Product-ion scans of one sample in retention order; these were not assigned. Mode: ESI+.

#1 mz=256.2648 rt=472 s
Peak m/z|Rel. Int.
81.068|3
84.083|2
87.047|3
95.001|2
150.812|3
187.883|2
203.882|3
211.096|1
216.982|1
217.892|2
222.138|2
231.954|2
233.900|13
249.922|4
251.908|5
253.901|2
254.246|2
256.264|100

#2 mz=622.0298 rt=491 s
Peak m/z|Rel. Int.
246.908|9
283.169|8
284.764|7
290.938|8
313.017|7
410.802|8
413.968|10
418.733|14
420.731|7
443.886|9
458.865|7
469.416|8
471.666|8
520.002|7
557.679|10
558.036|7
619.371|9
622.028|100

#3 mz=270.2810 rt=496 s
Peak m/z|Rel. Int.
125.966|10
135.002|11
148.086|10
189.103|13
218.879|5
257.799|11
270.283|100

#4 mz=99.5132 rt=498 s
Peak m/z|Rel. Int.
79.000|28
88.005|32
88.994|25
97.009|100

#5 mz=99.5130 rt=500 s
Peak m/z|Rel. Int.
87.005|10
88.003|15
97.010|100
98.008|24

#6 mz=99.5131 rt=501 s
Peak m/z|Rel. Int.
86.986|19
87.006|22
88.005|21
88.027|20
97.011|100
98.009|19

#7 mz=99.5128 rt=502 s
Peak m/z|Rel. Int.
88.004|50
97.009|100
98.007|34

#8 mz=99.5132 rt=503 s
Peak m/z|Rel. Int.
74.937|19
88.007|16
89.002|22
97.011|100

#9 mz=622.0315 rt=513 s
Peak m/z|Rel. Int.
232.890|9
248.993|9
274.937|9
311.942|10
353.272|10
372.054|11
387.744|11
392.679|12
415.963|11
435.735|9
453.722|19
455.974|10
482.993|13
538.684|9
589.899|10
619.402|19
620.339|10
622.028|100

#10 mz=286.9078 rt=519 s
Peak m/z|Rel. Int.
75.043|14
100.091|10
103.078|18
107.089|12
109.100|15
143.106|10
157.097|10
211.884|12
220.875|24
228.891|15
234.892|10
235.893|15
238.879|12
258.884|15
261.894|14
262.893|11
263.895|30
285.283|100

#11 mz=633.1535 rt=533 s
Peak m/z|Rel. Int.
87.042|11
223.063|10
300.061|6
301.062|11
323.875|6
356.084|6
357.068|12
371.095|11
372.105|11
374.094|6
420.744|6
530.732|6
556.280|9
600.275|6
608.369|7
630.091|7
631.387|6
633.150|100

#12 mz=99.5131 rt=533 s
Peak m/z|Rel. Int.
88.004|48
92.914|7
97.012|100
98.005|15

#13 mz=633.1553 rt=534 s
Peak m/z|Rel. Int.
223.057|6
227.042|7
228.020|8
252.016|6
301.147|6
317.103|6
357.066|13
358.070|7
371.104|18
373.093|20
374.109|7
395.325|6
435.761|8
445.113|12
525.691|7
545.659|6
596.104|7
633.153|100

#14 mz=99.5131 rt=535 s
Peak m/z|Rel. Int.
78.999|14
88.006|49
97.008|100
97.127|9

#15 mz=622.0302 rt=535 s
Peak m/z|Rel. Int.
117.090|17
117.960|8
184.065|7
188.067|9
248.980|7
249.937|8
270.985|7
332.018|9
350.749|7
352.940|7
414.653|8
442.712|10
455.991|9
540.008|15
601.930|7
619.377|31
620.394|9
622.032|100

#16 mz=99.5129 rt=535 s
Peak m/z|Rel. Int.
88.005|48
96.986|18
97.011|100

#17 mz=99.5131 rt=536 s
Peak m/z|Rel. Int.
87.010|14
88.007|14
89.008|14
97.010|100
98.006|12

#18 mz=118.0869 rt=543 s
Peak m/z|Rel. Int.
76.932|3
118.086|100

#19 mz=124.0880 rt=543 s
Peak m/z|Rel. Int.
105.955|13
115.963|54
116.973|6
124.088|100

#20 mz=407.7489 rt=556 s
Peak m/z|Rel. Int.
163.019|41
167.046|32
169.007|23
174.986|26
181.025|23
184.072|34
195.085|25
203.023|36
205.016|29
215.014|27
226.949|26
241.949|26
260.012|27
267.080|25
337.168|100
361.873|25
405.138|32
407.751|39

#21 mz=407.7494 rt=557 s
Peak m/z|Rel. Int.
81.071|17
89.031|20
184.036|16
184.070|38
189.011|25
193.004|21
194.061|16
194.988|18
195.066|24
197.040|16
198.001|18
309.839|25
337.168|100
337.284|32
338.168|21
352.189|17
356.174|18
398.341|15

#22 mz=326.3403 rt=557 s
Peak m/z|Rel. Int.
97.100|5
115.963|5
184.889|7
200.123|5
230.889|6
233.894|11
235.883|10
238.874|8
243.898|7
261.894|26
262.896|5
263.900|14
279.901|11
284.265|14
284.296|100
284.901|10
285.294|33
326.343|35

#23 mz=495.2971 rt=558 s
Peak m/z|Rel. Int.
87.041|2
162.911|3
223.117|4
283.184|3
345.815|2
361.939|2
364.424|3
399.255|2
405.875|3
407.742|2
411.756|2
431.734|2
449.772|2
453.770|2
469.099|2
473.364|2
492.317|2
495.300|100

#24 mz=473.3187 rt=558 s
Peak m/z|Rel. Int.
137.132|4
155.005|5
173.035|5
249.069|38
250.073|9
285.814|5
305.066|5
305.130|29
306.138|8
324.182|6
361.197|69
361.299|5
362.194|26
417.262|51
449.166|6
453.770|5
471.333|19
473.318|100

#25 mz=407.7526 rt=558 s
Peak m/z|Rel. Int.
146.988|25
163.018|52
180.980|21
184.068|52
189.005|21
214.984|23
221.095|21
228.110|30
229.049|23
264.276|55
284.275|29
335.194|23
337.168|100
338.168|46
342.284|22
344.200|23
369.291|23
405.343|24

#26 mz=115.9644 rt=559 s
Peak m/z|Rel. Int.
74.938|25
92.942|5
102.944|6
115.964|100

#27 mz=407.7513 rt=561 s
Peak m/z|Rel. Int.
86.100|44
124.995|27
170.995|29
180.012|24
181.051|23
184.073|100
189.007|25
219.068|23
238.962|29
239.058|26
255.076|23
287.144|25
320.226|27
336.189|34
337.174|84
339.173|35
357.204|23
407.747|51

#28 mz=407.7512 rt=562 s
Peak m/z|Rel. Int.
153.033|20
157.006|20
167.027|22
172.993|16
184.071|30
191.038|19
217.048|26
233.064|18
253.146|19
333.761|20
337.164|100
338.177|19
340.159|18
343.227|18
365.861|20
383.815|18
405.173|26
406.178|20

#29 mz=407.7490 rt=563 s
Peak m/z|Rel. Int.
85.099|17
86.096|48
112.985|19
153.023|18
167.001|19
174.992|27
176.999|19
181.017|20
184.073|35
188.998|25
199.017|22
199.043|21
228.202|20
251.952|22
258.009|30
337.170|100
338.173|29
339.158|33

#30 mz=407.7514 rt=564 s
Peak m/z|Rel. Int.
86.097|24
125.000|39
157.008|20
163.015|25
184.073|48
189.014|46
190.999|21
197.013|26
197.142|23
201.044|18
334.173|33
337.168|100
339.158|20
342.790|26
398.838|33
399.849|16
401.943|19
407.753|80

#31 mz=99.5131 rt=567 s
Peak m/z|Rel. Int.
87.989|19
88.004|24
97.010|100
98.003|32

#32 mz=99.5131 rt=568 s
Peak m/z|Rel. Int.
79.019|16
88.006|41
95.961|20
97.009|100
97.088|33
98.010|49

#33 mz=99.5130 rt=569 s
Peak m/z|Rel. Int.
88.006|100
89.947|16
98.010|46

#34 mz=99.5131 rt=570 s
Peak m/z|Rel. Int.
88.007|43
88.507|18
97.009|100
97.512|28
99.513|95

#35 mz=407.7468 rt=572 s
Peak m/z|Rel. Int.
154.023|18
157.017|18
165.027|20
184.072|69
225.040|20
240.067|18
243.052|20
253.066|18
269.013|18
317.218|27
334.176|21
335.163|20
337.166|100
339.139|19
339.167|52
340.185|24
341.167|25
363.814|19

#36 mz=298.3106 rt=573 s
Peak m/z|Rel. Int.
124.118|6
210.886|6
229.888|6
233.899|13
238.908|9
243.904|7
252.920|6
252.943|6
253.258|6
253.904|7
260.009|4
295.132|6
298.314|100

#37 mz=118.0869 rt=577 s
Peak m/z|Rel. Int.
117.936|4
117.959|19
118.087|100
118.151|3

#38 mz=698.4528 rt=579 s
Peak m/z|Rel. Int.
87.044|11
184.073|22
250.253|3
302.829|3
316.202|3
319.202|4
359.198|4
421.884|3
430.755|3
632.501|3
646.415|3
657.982|4
675.447|4
675.960|3
683.699|3
695.972|15
696.467|11
698.452|100

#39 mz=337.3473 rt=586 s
Peak m/z|Rel. Int.
81.069|8
97.104|7
137.133|13
155.130|9
157.003|8
163.912|10
165.160|9
186.992|6
194.860|8
200.860|7
204.993|13
238.912|8
264.252|6
275.826|7
278.290|7
325.025|10
335.193|7
337.348|100

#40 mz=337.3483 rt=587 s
Peak m/z|Rel. Int.
80.948|7
81.069|6
95.086|6
97.101|10
110.106|7
127.031|9
127.149|6
184.074|8
186.894|5
187.895|12
205.011|7
225.002|5
233.897|6
250.255|7
308.909|7
337.350|100

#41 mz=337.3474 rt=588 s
Peak m/z|Rel. Int.
80.948|6
81.072|9
83.085|9
95.087|7
99.114|6
123.115|5
128.104|8
136.867|8
182.985|6
257.854|5
310.836|4
321.275|5
337.347|100

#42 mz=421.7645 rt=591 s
Peak m/z|Rel. Int.
125.003|38
127.147|32
136.854|25
163.024|41
166.985|30
184.894|33
185.013|32
189.007|32
199.003|26
218.036|32
223.116|29
267.096|29
279.099|30
335.150|28
337.168|100
338.174|50
339.150|30
388.205|30

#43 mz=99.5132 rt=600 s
Peak m/z|Rel. Int.
79.004|18
88.004|16
97.010|100
98.010|38

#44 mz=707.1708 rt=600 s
Peak m/z|Rel. Int.
87.045|27
117.093|12
160.109|10
175.133|8
184.073|11
189.127|8
203.128|8
301.063|10
355.069|7
357.068|9
371.107|10
372.107|9
373.093|18
405.675|9
431.092|7
445.125|10
447.120|14
707.166|100

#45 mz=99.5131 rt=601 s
Peak m/z|Rel. Int.
74.939|19
88.004|46
97.011|100
98.008|22

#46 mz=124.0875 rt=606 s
Peak m/z|Rel. Int.
116.974|4
124.088|100

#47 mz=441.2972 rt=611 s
Peak m/z|Rel. Int.
80.948|7
82.944|8
89.060|10
132.988|10
184.073|6
184.890|10
191.036|7
219.040|7
237.094|6
335.151|10
337.184|7
352.830|8
370.781|12
377.199|7
399.294|9
421.762|12
438.781|7
441.297|100

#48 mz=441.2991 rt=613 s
Peak m/z|Rel. Int.
184.077|24
184.893|18
225.081|10
241.061|14
261.968|11
276.898|9
303.007|10
325.809|20
327.955|10
332.834|10
337.174|35
341.165|10
351.834|9
376.402|15
396.836|11
397.689|10
421.783|12
441.300|100

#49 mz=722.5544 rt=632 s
Peak m/z|Rel. Int.
87.069|6
132.989|5
163.018|5
173.113|5
184.075|11
190.903|5
319.214|5
411.901|5
590.618|4
641.924|5
677.597|4
680.979|5
719.515|9
719.993|7
720.419|6
720.567|4
720.607|5
722.556|100

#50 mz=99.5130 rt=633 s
Peak m/z|Rel. Int.
78.996|31
88.004|24
90.503|23
97.009|59
97.513|20
99.514|100

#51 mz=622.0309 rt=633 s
Peak m/z|Rel. Int.
101.105|14
128.006|13
170.971|16
180.917|11
190.903|12
212.916|11
248.053|11
351.942|13
352.936|16
445.735|10
539.998|18
541.011|11
548.755|14
556.654|13
573.341|11
619.369|100
620.371|27
622.025|88

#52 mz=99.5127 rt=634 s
Peak m/z|Rel. Int.
78.998|30
92.946|12
97.012|100
98.006|58

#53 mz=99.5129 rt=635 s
Peak m/z|Rel. Int.
91.014|100
97.006|65

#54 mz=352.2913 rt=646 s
Peak m/z|Rel. Int.
145.083|9
184.075|100
185.080|14
191.102|9
202.990|8
239.088|6
251.013|7
256.268|6
262.254|9
264.276|40
265.274|36
290.897|12
316.987|8
331.832|12
333.216|9
343.277|8
343.787|19
344.294|9

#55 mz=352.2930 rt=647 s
Peak m/z|Rel. Int.
85.102|8
95.075|9
124.991|7
152.155|9
184.075|100
202.897|8
221.235|8
225.097|8
256.268|13
256.288|10
264.186|6
264.271|81
265.273|11
266.273|7
282.848|8
315.202|7
315.258|9
343.234|9

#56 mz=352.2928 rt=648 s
Peak m/z|Rel. Int.
86.095|9
96.082|7
125.000|40
125.131|11
133.974|11
184.073|100
185.072|13
185.108|15
239.228|9
256.265|14
264.134|7
264.226|15
264.273|99
265.270|13
308.148|6
317.012|13
343.292|19
343.787|8

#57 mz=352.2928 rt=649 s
Peak m/z|Rel. Int.
86.098|6
118.962|7
125.002|10
135.869|6
180.917|8
184.040|6
184.074|100
185.080|13
186.082|6
221.220|6
251.109|6
264.270|91
265.274|34
271.051|5
298.702|6
311.203|7
343.294|17
343.755|6

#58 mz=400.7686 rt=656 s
Peak m/z|Rel. Int.
79.057|14
124.998|21
176.969|16
184.072|43
215.056|14
231.091|17
264.268|17
296.158|15
371.246|18
371.764|21
380.224|14
380.754|18
389.260|100
390.220|18
390.258|19
398.757|16
399.231|32
400.772|13

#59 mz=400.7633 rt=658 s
Peak m/z|Rel. Int.
106.991|16
124.999|15
179.006|17
184.075|81
186.050|14
186.081|22
186.895|14
262.025|14
294.154|16
300.153|14
337.202|14
372.753|30
380.257|46
380.745|18
389.258|100
389.763|17
390.255|54
390.767|15

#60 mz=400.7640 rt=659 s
Peak m/z|Rel. Int.
125.008|14
145.018|13
184.075|100
186.084|13
193.051|14
235.051|13
262.120|13
264.275|20
293.155|27
306.137|12
371.220|15
371.745|16
378.884|14
380.248|33
380.758|33
381.741|11
389.260|59
390.249|25

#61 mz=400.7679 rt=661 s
Peak m/z|Rel. Int.
81.073|17
164.005|17
184.075|100
190.897|20
262.081|15
295.163|18
343.163|20
372.254|28
378.759|16
379.242|23
380.247|20
380.751|22
389.257|96
389.753|55
390.756|20
391.772|22
399.239|30
400.764|17

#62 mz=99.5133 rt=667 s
Peak m/z|Rel. Int.
97.010|100

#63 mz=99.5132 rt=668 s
Peak m/z|Rel. Int.
74.937|25
88.006|26
97.013|100
98.008|25

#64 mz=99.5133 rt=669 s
Peak m/z|Rel. Int.
88.003|100
97.010|92
98.007|31

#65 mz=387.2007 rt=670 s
Peak m/z|Rel. Int.
119.977|9
138.095|11
157.144|12
179.184|10
191.038|8
201.090|9
224.018|8
235.859|8
251.871|8
282.805|9
302.152|11
342.174|11
342.776|8
353.261|8
379.701|11
385.148|18
385.260|26
387.196|100

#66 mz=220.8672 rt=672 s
Peak m/z|Rel. Int.
80.947|100
82.949|5
97.020|10
133.972|14
137.920|9
160.956|8
163.075|9
178.964|18
184.888|6
185.066|14
196.959|10
216.970|12
218.121|10

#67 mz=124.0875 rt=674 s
Peak m/z|Rel. Int.
83.061|3
115.937|3
116.975|5
124.088|100

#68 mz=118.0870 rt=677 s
Peak m/z|Rel. Int.
92.949|3
97.001|4
118.088|100

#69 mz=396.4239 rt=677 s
Peak m/z|Rel. Int.
158.960|8
172.172|8
200.205|7
216.959|5
227.122|5
228.238|5
233.958|7
254.984|5
264.272|6
282.284|5
305.198|9
308.811|6
333.245|5
349.264|5
350.216|8
356.942|6
374.860|6
396.420|100

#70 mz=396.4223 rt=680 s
Peak m/z|Rel. Int.
101.073|5
103.913|6
115.970|5
130.086|6
141.022|5
144.132|11
182.904|4
228.836|6
230.897|5
256.874|5
331.183|5
333.789|5
341.366|5
373.931|8
377.047|5
392.186|5
394.348|5
396.421|100

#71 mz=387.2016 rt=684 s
Peak m/z|Rel. Int.
95.087|7
111.044|10
174.998|8
182.897|8
184.894|22
190.907|11
220.843|8
220.861|9
242.999|9
281.217|12
339.361|14
342.818|9
350.812|11
359.192|8
366.888|15
385.207|10
385.261|67
387.201|100

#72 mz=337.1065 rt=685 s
Peak m/z|Rel. Int.
80.950|9
89.063|13
128.097|10
133.099|10
137.012|10
151.122|8
174.055|9
186.879|11
203.129|7
230.045|10
268.234|9
277.185|11
279.026|9
290.870|12
330.989|9
335.147|8
335.190|10
337.104|100

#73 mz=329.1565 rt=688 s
Peak m/z|Rel. Int.
151.109|11
162.914|8
205.078|9
210.095|8
213.012|8
219.903|9
240.873|18
246.877|10
248.254|8
263.895|20
280.908|8
281.177|8
281.898|14
282.819|15
283.150|11
302.832|19
313.158|9
329.157|100

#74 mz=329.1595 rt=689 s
Peak m/z|Rel. Int.
80.949|9
118.968|8
119.084|9
182.162|11
235.888|19
239.888|14
240.838|12
240.875|8
263.893|22
264.891|10
265.894|8
280.913|13
281.901|10
283.158|16
284.815|13
296.690|10
304.917|10
329.155|100

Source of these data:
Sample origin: Mus musculus
Acquired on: maXis
Study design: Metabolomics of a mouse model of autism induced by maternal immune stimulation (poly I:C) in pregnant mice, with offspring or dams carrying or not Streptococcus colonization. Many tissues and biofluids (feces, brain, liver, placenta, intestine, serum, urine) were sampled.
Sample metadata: treatment: poly I:C, Streptococcus; material: serum
Data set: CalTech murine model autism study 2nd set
